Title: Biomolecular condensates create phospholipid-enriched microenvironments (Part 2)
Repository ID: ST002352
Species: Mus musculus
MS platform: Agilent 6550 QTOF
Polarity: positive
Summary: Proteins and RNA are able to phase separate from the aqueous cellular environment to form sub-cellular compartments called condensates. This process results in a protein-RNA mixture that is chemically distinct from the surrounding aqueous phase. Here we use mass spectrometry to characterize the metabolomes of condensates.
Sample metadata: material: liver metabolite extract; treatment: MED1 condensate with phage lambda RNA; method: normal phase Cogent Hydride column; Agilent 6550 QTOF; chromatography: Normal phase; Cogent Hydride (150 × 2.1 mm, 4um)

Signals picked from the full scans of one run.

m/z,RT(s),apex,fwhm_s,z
132.1,597,1.9e5,15,-
295.1,597,1.5e5,8,-
118.1,597,5.7e4,18,-
306.1,598,4.9e4,12,-
249.1,599,4.4e5,11,1
176.1,600,5.3e4,6,-
314.1,602,3.4e5,14,-
330.1,602,2.6e5,13,-
370.1,603,1.2e5,13,-
292.1,604,2.1e7,13,-
246.1,604,1.1e5,11,-
159.1,605,9.8e4,17,-
186.1,605,8.5e4,11,-
349.1,606,7.0e5,5,1
188.1,606,2.5e5,11,-
350.1,607,1.0e5,9,1
234.1,608,1.8e5,13,-
217.1,609,4.3e5,7,1
636.1,609,1.1e5,7,-
345.1,609,4.4e4,7,-
90.1,610,4.8e5,8,-
44.0,610,1.6e5,8,-
345.0,610,8.4e4,6,-
118.1,610,5.3e4,12,-
346.0,611,2.3e5,6,1
637.1,611,1.3e5,8,-
252.1,611,4.0e4,9,-
638.1,613,1.7e5,8,1
127.1,618,2.9e5,8,-
143.1,618,8.8e4,34,-
607.2,624,6.1e5,6,1
315.1,624,2.4e5,6,1
899.2,624,7.2e4,6,-
293.2,626,1.5e6,9,-
147.1,629,5.4e5,10,1
130.1,629,2.6e5,11,-
385.1,630,4.7e4,14,-
332.6,632,7.5e4,7,-
233.1,632,7.3e4,34,-
242.3,633,9.6e5,8,1
664.1,633,4.8e5,9,1
189.1,634,2.8e5,34,-
360.4,634,1.4e5,9,1
520.3,634,4.3e4,6,-
568.3,635,8.6e4,9,1
217.1,636,5.9e4,10,-
307.1,637,4.8e6,15,1
162.1,637,6.2e4,11,-
131.1,637,3.8e4,12,-
371.1,638,1.3e5,20,-
187.1,638,1.2e5,17,-
331.1,638,1.1e5,33,-
118.1,638,4.5e4,13,-
222.1,638,4.0e4,11,-
235.1,639,2.4e5,14,-
544.3,639,1.3e5,8,1
180.1,639,9.0e4,7,-
602.3,639,3.9e4,4,-
524.4,640,3.2e5,8,1
332.3,640,1.8e5,9,1
198.1,641,6.1e4,6,-
230.1,643,4.1e5,7,1
234.1,643,2.7e5,9,-
522.4,643,1.1e5,8,1
247.1,645,1.3e5,75,-
520.3,647,9.0e4,10,-
496.3,650,1.8e5,9,1
624.1,651,5.5e4,14,-
916.2,651,5.3e4,14,-
116.1,652,8.4e4,10,-
274.3,657,8.0e4,6,-
293.1,659,2.4e7,87,-
296.1,660,8.8e4,45,-
294.1,664,5.5e6,68,1
160.1,664,4.6e5,69,1
623.1,667,3.5e5,9,1
915.2,667,1.8e5,8,1
331.0,668,1.4e5,37,-
857.2,668,8.9e4,7,-
235.1,669,8.3e6,8,1
217.1,670,5.9e4,11,-
185.2,672,6.0e4,8,-
132.1,674,1.4e6,8,1
139.1,675,1.1e5,12,-
348.1,676,6.3e5,9,1
141.1,678,4.3e4,5,-
235.2,678,5.8e5,10,1
254.2,678,6.8e4,9,-
171.1,678,6.7e4,11,-
104.1,680,2.8e5,9,-
189.1,680,2.2e5,28,-
143.1,680,7.7e4,26,-
233.1,680,6.3e4,27,-
307.1,680,2.6e6,25,1
292.1,681,2.7e5,30,-
125.1,683,5.7e4,12,-
249.1,684,1.3e6,8,1
240.2,684,7.6e4,10,-
187.1,686,5.4e6,9,1
210.1,688,8.4e5,8,1
